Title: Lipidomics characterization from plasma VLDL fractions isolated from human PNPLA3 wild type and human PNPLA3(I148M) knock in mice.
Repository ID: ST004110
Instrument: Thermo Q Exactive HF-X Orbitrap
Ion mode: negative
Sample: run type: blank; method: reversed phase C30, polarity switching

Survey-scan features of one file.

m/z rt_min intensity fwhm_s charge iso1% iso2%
642.8071 12.56 7.3e4 9 - - -
249.4392 12.56 6.2e4 13 - - -
357.0642 12.57 1.2e5 8 - - -
770.9617 12.57 7.9e4 17 - - -
237.0757 12.57 6.7e4 21 - - -
212.9651 12.57 6.1e4 7 - - -
224.9044 12.59 1.6e5 6 - - -
507.8768 12.59 8.0e4 25 - - -
249.0100 12.62 1.8e5 7 - - -
411.3853 12.65 8.8e4 63 - - -
472.9364 12.65 8.6e4 19 - - -
262.0755 12.65 6.4e4 10 - - -
247.7951 12.66 1.2e5 37 - - -
249.0144 12.66 1.2e5 16 - - -
743.5963 12.66 8.6e4 33 - - -
610.8430 12.66 7.5e4 21 - - -
702.5876 12.66 7.0e4 6 - - -
248.8312 12.68 1.1e5 10 - - -
458.8947 12.68 9.9e4 24 - - -
500.9070 12.68 7.4e4 10 - - -
514.9215 12.68 7.2e4 29 - - -
814.6023 12.69 1.1e5 45 - - -
758.9423 12.69 7.9e4 8 - - -
259.9361 12.71 1.0e5 22 - - -
230.0415 12.71 8.3e4 14 - - -
212.9649 12.71 7.0e4 4 - - -
249.2132 12.72 1.6e5 16 - - -
652.8290 12.72 9.8e4 84 - - -
376.0681 12.72 7.8e4 12 - - -
301.5256 12.72 7.2e4 8 - - -
556.8727 12.72 5.9e4 7 - - -
357.0644 12.73 9.6e4 8 - - -
248.7754 12.73 8.6e4 11 - - -
372.1140 12.75 1.2e5 40 - - -
443.1513 12.75 6.3e4 9 - - -
209.1541 12.76 6.8e4 8 - - -
492.8559 12.76 6.5e4 14 - - -
688.9582 12.78 1.1e5 65 - - -
299.0982 12.78 8.5e4 24 - - -
232.9320 12.78 7.2e4 5 - - -
495.4792 12.78 7.2e4 8 - - -
236.9297 12.79 1.7e5 60 - - -
267.0681 12.79 1.0e5 25 - - -
208.0727 12.79 6.5e4 11 - - -
1766.9492 12.82 1.0e5 30 - - -
690.9561 12.82 6.0e4 11 - - -
247.9838 12.84 1.5e5 5 - - -
248.8280 12.84 1.4e5 33 - - -
552.9429 12.84 9.2e4 26 - - -
299.9194 12.84 8.9e4 30 - - -
371.9018 12.84 7.5e4 6 - - -
365.8849 12.84 7.1e4 15 - - -
456.8989 12.84 6.4e4 8 - - -
1666.9573 12.85 1.2e5 11 - - -
840.9472 12.87 1.1e5 88 - - -
372.1276 12.88 8.1e4 6 - - -
582.9093 12.88 7.1e4 38 - - -
224.9066 12.90 1.7e5 31 - - -
642.8076 12.90 7.8e4 20 - - -
367.1352 12.90 5.9e4 13 - - -
249.1170 12.91 1.1e5 25 - - -
209.9266 12.91 9.9e4 34 - - -
794.9519 12.91 9.7e4 43 - - -
397.3692 12.91 9.3e4 18 - - -
239.0673 12.91 8.3e4 11 - - -
624.8596 12.93 1.0e5 72 - - -
486.9526 12.93 8.3e4 9 - - -
582.8830 12.93 7.8e4 13 - - -
540.8582 12.94 1.0e5 26 - - -
466.9447 12.94 8.6e4 11 - - -
568.8933 12.95 1.1e5 156 - - -
758.9438 12.95 8.4e4 17 - - -
770.9611 12.95 7.3e4 18 - - -
357.0648 12.95 7.1e4 8 - - -
357.1169 12.97 9.5e4 32 - - -
472.9113 12.97 7.9e4 6 - - -
555.4984 12.97 7.9e4 21 - - -
458.8948 12.97 7.0e4 20 - - -
539.5057 12.98 8.8e4 12 - - -
1566.9628 13.00 9.2e4 13 - - -
301.5260 13.00 7.6e4 5 - - -
616.8699 13.00 7.1e4 14 - - -
317.9655 13.00 6.3e4 9 - - -
317.0970 13.01 9.1e4 15 - - -
372.1278 13.03 7.6e4 19 - - -
1466.9682 13.03 6.9e4 10 - - -
314.9095 13.04 9.5e4 19 - - -
249.0144 13.06 1.2e5 10 - - -
1766.9486 13.06 9.2e4 11 - - -
743.5959 13.06 7.9e4 18 - - -
471.9435 13.06 6.5e4 4 - - -
209.9264 13.07 7.0e4 7 - - -
702.5880 13.07 6.9e4 18 - - -
235.9192 13.09 8.7e4 6 - - -
508.8941 13.09 7.7e4 11 - - -
200.9191 13.09 6.6e4 18 - - -
472.9364 13.10 9.7e4 18 - - -
1965.9271 13.10 7.2e4 10 - - -
482.9576 13.12 1.0e5 61 - - -
369.1032 13.12 6.1e4 8 - - -
247.7950 13.13 8.3e4 4 - - -
439.8894 13.13 7.9e4 19 - - -
540.9239 13.13 7.4e4 17 - - -
248.9375 13.14 1.9e5 14 - - -
249.0099 13.16 1.5e5 6 - - -
294.9541 13.17 8.6e4 19 - - -
484.9555 13.17 6.8e4 6 - - -
514.9216 13.19 7.6e4 22 - - -
352.8546 13.20 6.4e4 12 - - -
249.1179 13.22 1.3e5 25 - - -
249.2202 13.22 1.3e5 4 - - -
248.8266 13.22 1.2e5 20 - - -
299.0982 13.22 9.3e4 7 - - -
237.0759 13.23 1.0e5 19 - - -
602.8534 13.23 8.2e4 22 - - -
232.9322 13.23 6.5e4 7 - - -
536.8643 13.25 1.1e5 94 - - -
249.4390 13.25 7.2e4 6 - - -
325.1846 13.26 1.1e5 26 - - -
247.9836 13.26 1.0e5 9 - - -
640.8103 13.26 8.2e4 39 - - -
311.0480 13.26 7.4e4 5 - - -
317.9654 13.26 7.0e4 9 - - -
600.9204 13.26 6.2e4 10 - - -
235.9332 13.28 8.6e4 12 - - -
552.9430 13.29 8.2e4 26 - - -
507.2083 13.31 7.8e4 13 - - -
757.6476 13.31 6.5e4 5 - - -
245.9891 13.32 1.1e5 59 - - -
349.8755 13.32 7.4e4 10 - - -
840.9465 13.34 8.1e4 20 - - -
249.2132 13.35 1.6e5 9 - - -
250.1601 13.35 1.1e5 40 - - -
287.0989 13.35 8.1e4 8 - - -
471.9435 13.35 7.3e4 11 - - -
658.8198 13.35 6.0e4 20 - - -
371.9018 13.36 9.9e4 32 - - -
232.9320 13.36 8.6e4 10 - - -
249.9635 13.38 9.6e4 10 - - -
239.0597 13.39 2.1e5 6 - - -
1091.2425 13.39 1.2e5 3 - - -
353.9549 13.39 1.1e5 64 - - -
237.9309 13.41 8.1e4 11 - - -
469.4267 13.41 6.9e4 8 - - -
224.9012 13.42 1.5e5 10 - - -
1666.9583 13.44 1.1e5 26 - - -
216.1178 13.44 6.9e4 10 - - -
590.8984 13.44 6.8e4 18 - - -
497.4588 13.44 6.2e4 9 - - -
550.9453 13.45 1.1e5 85 - - -
472.9365 13.45 9.2e4 7 - - -
794.9515 13.47 1.3e5 50 - - -
528.4703 13.47 7.0e4 4 - - -
668.8429 13.47 6.1e4 5 - - -
208.0727 13.48 8.2e4 26 - - -
1265.9826 13.50 9.4e4 26 - - -
236.1057 13.50 7.5e4 8 - - -
314.9093 13.50 7.4e4 17 - - -
456.8985 13.50 6.4e4 9 - - -
225.8971 13.51 7.5e4 10 - - -
224.9050 13.53 1.4e5 11 - - -
500.9067 13.53 9.9e4 33 - - -
403.0934 13.54 1.0e5 50 - - -
396.8917 13.54 1.0e5 67 - - -
458.8951 13.56 9.0e4 12 - - -
372.1276 13.56 8.6e4 37 - - -
397.3691 13.56 8.3e4 41 - - -
555.4988 13.57 1.3e5 43 - - -
756.9454 13.57 1.1e5 26 - - -
495.4790 13.57 9.8e4 16 - - -
743.5953 13.57 8.6e4 13 - - -
358.0868 13.57 6.0e4 15 - - -
762.6028 13.58 8.2e4 45 - - -
249.9637 13.60 8.8e4 10 - - -
367.1352 13.60 8.6e4 25 - - -
840.9467 13.61 8.7e4 6 - - -
247.7951 13.63 1.1e5 84 - - -
371.9018 13.63 9.1e4 18 - - -
249.2128 13.64 1.3e5 13 - - -
582.9094 13.66 8.8e4 26 - - -
439.8892 13.66 7.7e4 12 - - -
343.1242 13.67 9.8e4 37 - - -
616.8704 13.67 7.6e4 12 - - -
304.9146 13.69 1.1e5 19 - - -
237.9309 13.69 8.5e4 13 - - -
209.1543 13.69 6.4e4 30 - - -
329.1587 13.69 6.2e4 14 - - -
247.9837 13.70 1.1e5 26 - - -
208.0726 13.70 1.0e5 44 - - -
235.9332 13.70 8.9e4 23 - - -
317.9657 13.70 8.2e4 15 - - -
702.5094 13.72 1.2e5 20 - - -
471.9435 13.72 9.8e4 14 - - -
640.8104 13.72 9.1e4 11 - - -
249.9633 13.72 8.9e4 16 - - -
287.0991 13.72 7.5e4 9 - - -
365.8851 13.72 5.9e4 9 - - -
224.9022 13.73 1.5e5 15 - - -
253.1448 13.74 9.5e4 8 - - -
376.0678 13.76 8.2e4 10 - - -
